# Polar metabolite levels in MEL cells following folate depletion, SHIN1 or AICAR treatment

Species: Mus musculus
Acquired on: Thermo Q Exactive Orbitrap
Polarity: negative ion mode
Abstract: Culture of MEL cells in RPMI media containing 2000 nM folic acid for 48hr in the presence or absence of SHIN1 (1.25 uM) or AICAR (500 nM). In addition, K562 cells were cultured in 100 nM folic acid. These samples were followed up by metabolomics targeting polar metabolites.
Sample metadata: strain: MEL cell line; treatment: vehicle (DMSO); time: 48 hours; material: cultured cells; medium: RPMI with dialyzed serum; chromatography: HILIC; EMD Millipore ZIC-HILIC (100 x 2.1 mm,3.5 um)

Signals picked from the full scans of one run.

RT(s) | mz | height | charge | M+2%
136 | 325.067 | 1.4e5 | - | -
136 | 285.072 | 1.3e5 | - | -
136 | 183.102 | 1.3e5 | - | -
136 | 180.030 | 1.2e5 | - | -
136 | 353.062 | 1.2e5 | - | -
136 | 239.031 | 1.1e5 | - | -
136 | 315.046 | 1.1e5 | - | -
136 | 153.067 | 1.1e5 | - | -
136 | 309.072 | 1.0e5 | - | -
136 | 239.067 | 1.0e5 | - | -
136 | 215.092 | 9.8e4 | - | -
136 | 315.083 | 9.3e4 | - | -
136 | 222.040 | 9.2e4 | - | -
136 | 194.045 | 9.0e4 | - | -
136 | 236.067 | 8.7e4 | - | -
136 | 343.078 | 8.3e4 | - | -
136 | 269.077 | 8.1e4 | - | -
136 | 385.089 | 7.9e4 | - | -
136 | 139.040 | 7.7e4 | - | -
136 | 303.083 | 7.6e4 | - | -
136 | 257.077 | 7.4e4 | - | -
136 | 187.097 | 6.8e4 | - | -
137 | 226.035 | 6.0e5 | - | -
137 | 151.051 | 5.7e5 | - | -
137 | 298.056 | 4.3e5 | - | -
137 | 526.165 | 4.3e5 | - | -
137 | 199.024 | 4.3e5 | - | -
137 | 241.144 | 3.7e5 | - | -
137 | 274.056 | 3.5e5 | - | -
137 | 163.051 | 2.6e5 | - | -
137 | 323.107 | 2.6e5 | - | -
137 | 151.999 | 2.2e5 | - | -
137 | 320.062 | 1.8e5 | - | -
137 | 155.035 | 1.4e5 | - | -
137 | 192.030 | 1.3e5 | - | -
137 | 130.051 | 1.2e5 | - | -
137 | 165.067 | 1.1e5 | - | -
137 | 415.099 | 1.1e5 | - | -
137 | 185.082 | 9.1e4 | - | -
137 | 381.124 | 8.6e4 | - | -
137 | 443.094 | 8.0e4 | - | -
137 | 409.099 | 7.4e4 | - | -
137 | 780.576 | 7.1e4 | - | -
139 | 234.061 | 8.4e5 | - | -
139 | 360.057 | 3.7e5 | 1 | -
139 | 202.108 | 3.3e5 | - | -
139 | 128.011 | 2.0e5 | - | -
139 | 281.077 | 1.1e5 | - | -
139 | 184.038 | 8.4e4 | - | -
139 | 90.971 | 6.9e4 | - | -
140 | 329.051 | 4.3e5 | 1 | -
140 | 213.004 | 3.5e5 | - | -
140 | 207.012 | 1.8e5 | - | -
140 | 87.045 | 1.7e5 | - | -
140 | 251.019 | 8.0e4 | - | -
140 | 244.013 | 7.3e4 | - | -
140 | 85.999 | 7.2e4 | - | -
140 | 329.099 | 7.2e4 | - | -
140 | 94.993 | 6.9e4 | - | -
141 | 284.088 | 1.4e5 | - | -
141 | 271.009 | 8.9e4 | - | -
143 | 303.035 | 8.5e5 | 1 | -
143 | 215.019 | 4.0e5 | 1 | -
143 | 257.030 | 2.7e5 | - | -
143 | 185.056 | 1.8e5 | - | -
143 | 447.095 | 8.1e4 | - | -
146 | 182.046 | 9.7e5 | - | -
146 | 241.035 | 5.2e5 | 1 | -
146 | 212.056 | 5.0e5 | 1 | -
146 | 198.040 | 3.4e5 | - | -
146 | 129.056 | 3.2e5 | - | -
146 | 217.035 | 2.3e5 | - | -
146 | 268.057 | 1.7e5 | - | -
146 | 108.009 | 1.5e5 | - | -
146 | 329.062 | 1.5e5 | - | -
146 | 268.093 | 1.4e5 | - | -
146 | 331.078 | 1.0e5 | - | -
146 | 259.082 | 8.2e4 | - | -
146 | 235.036 | 8.2e4 | - | -
146 | 451.089 | 7.4e4 | - | -
147 | 130.998 | 5.1e5 | - | -
147 | 201.040 | 3.3e5 | - | -
147 | 169.014 | 2.7e5 | - | -
147 | 213.963 | 1.7e5 | - | -
147 | 363.079 | 1.2e5 | - | -
147 | 153.019 | 1.1e5 | - | -
147 | 263.040 | 9.8e4 | - | -
147 | 122.024 | 7.9e4 | - | -
147 | 143.046 | 7.4e4 | - | -
147 | 155.071 | 6.9e4 | - | -
149 | 185.009 | 4.8e5 | - | -
149 | 121.040 | 2.8e5 | - | -
149 | 326.051 | 2.7e5 | - | -
149 | 482.119 | 1.0e5 | - | -
150 | 166.062 | 1.5e5 | - | -
150 | 179.046 | 1.1e5 | - | -
150 | 154.051 | 1.1e5 | - | -
150 | 199.007 | 1.0e5 | - | -
150 | 146.062 | 7.8e4 | - | -
152 | 293.051 | 6.2e5 | - | -
152 | 135.056 | 2.1e5 | - | -
152 | 196.061 | 2.1e5 | - | -
152 | 165.030 | 1.5e5 | - | -
152 | 152.022 | 1.1e5 | - | -
152 | 226.108 | 9.2e4 | - | -
152 | 196.072 | 7.8e4 | - | -
152 | 194.009 | 7.3e4 | - | -
153 | 172.958 | 6.2e5 | - | -
153 | 302.051 | 3.8e5 | - | -
153 | 123.020 | 3.7e5 | - | -
153 | 273.061 | 3.6e5 | - | -
153 | 317.051 | 3.2e5 | - | -
153 | 166.038 | 2.4e5 | - | -
153 | 269.041 | 2.4e5 | - | -
153 | 170.009 | 2.0e5 | - | -
153 | 154.947 | 1.8e5 | - | -
153 | 146.046 | 1.8e5 | - | -
153 | 182.057 | 1.6e5 | - | -
153 | 301.087 | 1.2e5 | - | -
153 | 190.975 | 8.6e4 | - | -
153 | 179.011 | 8.3e4 | - | -
153 | 339.047 | 7.0e4 | - | -
153 | 176.071 | 6.8e4 | - | -
154 | 149.001 | 6.9e5 | - | -
154 | 199.036 | 1.3e5 | - | -
154 | 244.082 | 1.3e5 | - | -
154 | 390.068 | 1.1e5 | - | -
156 | 151.040 | 7.7e5 | 1 | -
156 | 136.016 | 1.5e5 | - | -
157 | 143.035 | 5.9e5 | - | -
157 | 171.012 | 4.7e5 | - | -
157 | 113.024 | 2.9e5 | - | -
157 | 261.025 | 1.9e5 | - | -
157 | 227.031 | 1.5e5 | - | -
157 | 173.045 | 1.2e5 | - | -
157 | 834.623 | 9.1e4 | - | -
157 | 259.009 | 8.6e4 | - | -
157 | 728.562 | 8.4e4 | - | -
157 | 183.077 | 7.8e4 | - | -
157 | 220.018 | 7.1e4 | - | -
159 | 232.046 | 8.4e5 | 1 | -
159 | 267.062 | 2.6e5 | - | -
159 | 127.003 | 2.2e5 | - | -
159 | 74.991 | 2.2e5 | - | -
159 | 138.019 | 1.8e5 | - | -
159 | 356.062 | 1.2e5 | - | -
159 | 350.073 | 8.5e4 | - | -
159 | 283.022 | 7.7e4 | - | -
159 | 109.029 | 7.2e4 | - | -
159 | 151.015 | 7.0e4 | - | -
160 | 187.024 | 7.2e5 | 1 | -
160 | 258.061 | 6.6e5 | 1 | -
160 | 247.045 | 4.9e5 | 1 | -
160 | 155.082 | 4.3e5 | - | -
160 | 406.099 | 2.8e5 | - | -
160 | 92.021 | 2.5e5 | - | -
160 | 310.041 | 1.8e5 | - | -
160 | 184.061 | 1.3e5 | - | -
160 | 453.088 | 1.3e5 | - | -
160 | 210.004 | 1.2e5 | - | -
160 | 211.024 | 1.0e5 | - | -
160 | 88.040 | 9.5e4 | - | -
160 | 198.077 | 8.3e4 | - | -
160 | 282.025 | 8.1e4 | - | -
160 | 131.071 | 7.8e4 | - | -
160 | 381.067 | 7.2e4 | - | -
162 | 219.014 | 6.1e5 | - | -
162 | 126.032 | 5.4e5 | - | -
162 | 225.051 | 3.6e5 | - | -
162 | 112.988 | 8.1e4 | - | -
163 | 112.040 | 2.5e5 | - | -
163 | 238.035 | 2.4e5 | - | -
163 | 138.019 | 2.3e5 | - | -
164 | 229.035 | 9.9e5 | 1 | -
164 | 125.031 | 4.4e5 | - | -
164 | 409.062 | 2.1e5 | - | -
164 | 125.072 | 1.3e5 | - | -
164 | 176.028 | 9.0e4 | - | -
164 | 110.012 | 7.2e4 | - | -
166 | 345.046 | 6.4e5 | 1 | 11
166 | 83.014 | 4.4e5 | - | -
166 | 346.041 | 4.2e5 | 1 | -
166 | 299.040 | 3.5e5 | - | -
166 | 141.030 | 3.2e5 | - | -
166 | 349.077 | 1.8e5 | - | -
166 | 320.098 | 1.5e5 | - | -
166 | 139.999 | 1.1e5 | - | -
166 | 371.073 | 1.1e5 | - | -
166 | 215.039 | 7.2e4 | - | -
167 | 330.046 | 4.0e5 | 1 | -
167 | 201.051 | 3.3e5 | - | -
167 | 301.056 | 3.2e5 | - | -
167 | 154.998 | 3.1e5 | - | -
167 | 170.046 | 2.8e5 | - | -
167 | 168.041 | 2.6e5 | - | -
167 | 224.020 | 2.1e5 | - | -
167 | 232.924 | 1.8e5 | - | -
167 | 74.025 | 1.7e5 | - | -
167 | 227.019 | 1.7e5 | - | -
167 | 195.114 | 1.5e5 | - | -
167 | 327.047 | 1.4e5 | - | -
167 | 323.061 | 1.1e5 | - | -
167 | 118.998 | 1.0e5 | - | -
167 | 136.004 | 6.8e4 | - | -
169 | 272.041 | 5.6e5 | 1 | -
169 | 211.036 | 4.9e5 | 1 | -
169 | 226.072 | 2.2e5 | - | -
169 | 112.004 | 1.7e5 | - | -
169 | 211.072 | 1.7e5 | - | -
169 | 365.073 | 1.2e5 | - | -
169 | 371.060 | 8.2e4 | - | -
169 | 391.064 | 7.7e4 | - | -
169 | 158.082 | 7.2e4 | - | -
169 | 439.073 | 6.7e4 | - | -
170 | 214.072 | 1.5e5 | - | -
170 | 243.014 | 1.2e5 | - | -
170 | 187.044 | 1.1e5 | - | -
170 | 133.050 | 1.1e5 | - | -
170 | 397.099 | 7.9e4 | - | -
170 | 318.046 | 7.9e4 | - | -
172 | 332.062 | 9.4e5 | - | -
172 | 214.035 | 7.1e5 | - | -
172 | 242.030 | 4.5e5 | - | -
172 | 346.078 | 4.4e5 | 1 | -
172 | 281.041 | 2.5e5 | - | -
172 | 111.020 | 2.0e5 | - | -
172 | 333.046 | 1.8e5 | - | -
172 | 358.078 | 1.2e5 | - | -
172 | 105.015 | 1.1e5 | - | -
172 | 342.046 | 9.8e4 | - | -
172 | 448.091 | 9.5e4 | - | -
172 | 143.071 | 9.1e4 | - | -
172 | 208.061 | 7.2e4 | - | -
173 | 102.019 | 2.0e5 | - | -
173 | 410.094 | 1.2e5 | - | -
174 | 366.068 | 6.5e5 | 1 | -
174 | 197.064 | 1.4e5 | - | -
174 | 243.051 | 1.1e5 | - | -
174 | 236.031 | 8.1e4 | - | -
174 | 258.025 | 7.0e4 | - | -
174 | 214.048 | 6.8e4 | - | -
176 | 200.020 | 1.0e6 | 1 | -
176 | 98.025 | 5.6e5 | - | -
176 | 193.062 | 3.2e5 | - | -
176 | 449.074 | 2.2e5 | - | -
176 | 212.084 | 1.9e5 | - | -
176 | 333.065 | 1.5e5 | - | -
176 | 256.057 | 1.4e5 | - | -
176 | 231.014 | 1.3e5 | - | -
176 | 873.674 | 1.1e5 | - | -
176 | 156.043 | 9.9e4 | - | -
176 | 98.001 | 9.6e4 | - | -
176 | 394.062 | 9.3e4 | - | -
176 | 139.003 | 8.8e4 | - | -
176 | 215.056 | 8.1e4 | - | -
176 | 213.041 | 7.3e4 | - | -
176 | 345.094 | 6.8e4 | - | -
177 | 311.052 | 6.0e5 | 1 | -
177 | 418.080 | 5.8e5 | - | -
177 | 121.040 | 5.7e5 | - | -
177 | 229.046 | 4.9e5 | - | -
177 | 244.046 | 4.4e5 | - | -
177 | 152.035 | 2.4e5 | - | -
177 | 413.083 | 1.9e5 | - | -
177 | 140.046 | 1.8e5 | - | -
177 | 290.051 | 1.7e5 | - | -
177 | 378.104 | 1.5e5 | - | -
177 | 327.083 | 1.3e5 | - | -
177 | 168.975 | 1.1e5 | - | -
177 | 436.090 | 1.1e5 | - | -
177 | 205.024 | 9.0e4 | - | -
177 | 361.088 | 8.3e4 | - | -
177 | 385.089 | 7.3e4 | - | -
177 | 182.009 | 7.1e4 | - | -
177 | 373.089 | 7.0e4 | - | -
179 | 98.996 | 9.0e5 | - | -
179 | 286.056 | 9.0e5 | 1 | -
179 | 386.073 | 2.9e5 | - | -
179 | 360.093 | 2.6e5 | - | -
179 | 417.083 | 1.6e5 | - | -
179 | 235.033 | 1.1e5 | - | -
179 | 255.025 | 8.8e4 | - | -
179 | 177.040 | 8.5e4 | - | -
180 | 273.025 | 8.1e5 | 1 | -
180 | 304.067 | 3.4e5 | - | -
180 | 81.046 | 2.2e5 | - | -
180 | 362.073 | 1.9e5 | - | -
180 | 96.009 | 1.8e5 | - | -
180 | 233.030 | 1.3e5 | - | -
180 | 546.089 | 8.0e4 | - | -
180 | 261.061 | 7.7e4 | - | -
180 | 151.015 | 6.9e4 | - | -
182 | 123.056 | 6.9e5 | 1 | -
182 | 335.025 | 5.0e5 | 1 | -
182 | 291.035 | 3.4e5 | - | -
182 | 386.986 | 2.0e5 | - | -
182 | 411.078 | 1.6e5 | - | -
182 | 189.051 | 1.6e5 | - | -
182 | 72.009 | 1.2e5 | - | -
182 | 501.068 | 6.9e4 | - | -
183 | 142.998 | 1.0e6 | - | -
183 | 379.052 | 2.7e5 | - | -
183 | 231.050 | 2.3e5 | - | -
183 | 308.012 | 2.1e5 | - | -
183 | 241.012 | 1.9e5 | - | -
183 | 100.012 | 1.1e5 | - | -
183 | 224.031 | 8.9e4 | - | -
184 | 309.009 | 8.8e5 | 1 | -
184 | 515.051 | 2.2e5 | - | -
184 | 236.004 | 1.8e5 | - | -
184 | 289.018 | 1.6e5 | - | -
184 | 268.031 | 1.6e5 | - | -
184 | 183.030 | 1.5e5 | - | -
184 | 380.083 | 1.2e5 | - | -
184 | 860.124 | 9.6e4 | - | -
186 | 405.048 | 9.9e5 | 1 | -
186 | 83.014 | 4.6e5 | - | -
186 | 396.078 | 3.9e5 | - | -
186 | 581.117 | 2.3e5 | 1 | -
186 | 861.121 | 2.1e5 | 1 | -
186 | 404.052 | 2.1e5 | - | -
186 | 195.041 | 1.9e5 | - | -
186 | 119.012 | 1.8e5 | - | -
186 | 181.025 | 1.5e5 | - | -
186 | 197.006 | 1.5e5 | - | -
186 | 184.044 | 1.4e5 | - | -
186 | 168.041 | 1.3e5 | - | -
186 | 166.051 | 1.1e5 | - | -
186 | 387.037 | 9.6e4 | - | -
186 | 476.085 | 9.5e4 | - | -
186 | 348.057 | 9.3e4 | - | -
187 | 287.040 | 8.7e5 | 1 | -
187 | 115.051 | 5.7e5 | - | -
187 | 197.993 | 4.8e5 | - | -
187 | 161.045 | 3.2e5 | - | -
187 | 397.062 | 2.8e5 | - | -
187 | 142.051 | 2.6e5 | - | -
187 | 153.000 | 2.5e5 | - | -
187 | 259.009 | 1.9e5 | - | -
187 | 369.057 | 1.8e5 | - | -
187 | 218.067 | 1.5e5 | - | -
187 | 158.993 | 1.2e5 | - | -
187 | 144.038 | 7.0e4 | - | -
189 | 199.072 | 8.9e5 | 1 | -
189 | 364.052 | 2.7e5 | - | -
189 | 497.085 | 1.6e5 | - | -
189 | 511.100 | 1.1e5 | - | -
189 | 462.069 | 9.5e4 | - | -
189 | 268.046 | 7.6e4 | - | -
189 | 282.073 | 7.5e4 | - | -
190 | 231.031 | 1.0e6 | - | -
190 | 377.053 | 8.3e5 | 1 | -
190 | 230.035 | 2.5e5 | - | -
190 | 473.072 | 1.5e5 | - | -
190 | 127.015 | 8.7e4 | - | -
190 | 435.093 | 8.4e4 | - | -
190 | 404.100 | 8.4e4 | - | -
192 | 130.014 | 4.1e5 | - | -
192 | 100.004 | 2.8e5 | - | -
192 | 159.041 | 2.5e5 | - | -
192 | 248.041 | 1.7e5 | - | -
192 | 443.094 | 1.5e5 | - | -
192 | 435.058 | 1.4e5 | - | -
192 | 116.051 | 9.7e4 | - | -
192 | 454.083 | 8.0e4 | - | -
193 | 176.056 | 6.8e5 | - | -
193 | 364.088 | 5.7e5 | - | -
193 | 376.057 | 2.1e5 | - | -
193 | 271.009 | 1.9e5 | - | -
193 | 104.035 | 1.5e5 | - | -
193 | 131.035 | 1.3e5 | - | -
193 | 171.030 | 1.3e5 | - | -
193 | 401.053 | 1.0e5 | - | -
193 | 375.057 | 9.6e4 | - | -
193 | 270.025 | 9.4e4 | - | -
193 | 372.057 | 9.2e4 | - | -
193 | 374.073 | 8.3e4 | - | -
193 | 165.067 | 7.9e4 | - | -
193 | 448.090 | 7.5e4 | - | -
194 | 110.024 | 6.9e5 | - | -
194 | 170.009 | 4.3e5 | - | -
194 | 187.014 | 1.6e5 | - | -
194 | 102.056 | 1.2e5 | - | -
194 | 239.030 | 7.9e4 | - | -
196 | 317.051 | 3.4e5 | - | -
196 | 152.983 | 2.6e5 | - | -
196 | 95.025 | 2.0e5 | - | -
196 | 300.036 | 1.8e5 | - | -
196 | 234.025 | 1.1e5 | - | -
196 | 176.020 | 6.8e4 | - | -
197 | 353.049 | 7.5e5 | 1 | -
197 | 109.040 | 7.1e5 | - | -
197 | 228.015 | 4.5e5 | - | -
197 | 123.020 | 2.6e5 | - | -
197 | 288.072 | 1.8e5 | - | -
197 | 496.093 | 1.3e5 | - | -
197 | 114.936 | 1.3e5 | - | -
197 | 439.099 | 1.1e5 | - | -
197 | 176.045 | 8.8e4 | - | -
197 | 130.931 | 7.9e4 | - | -
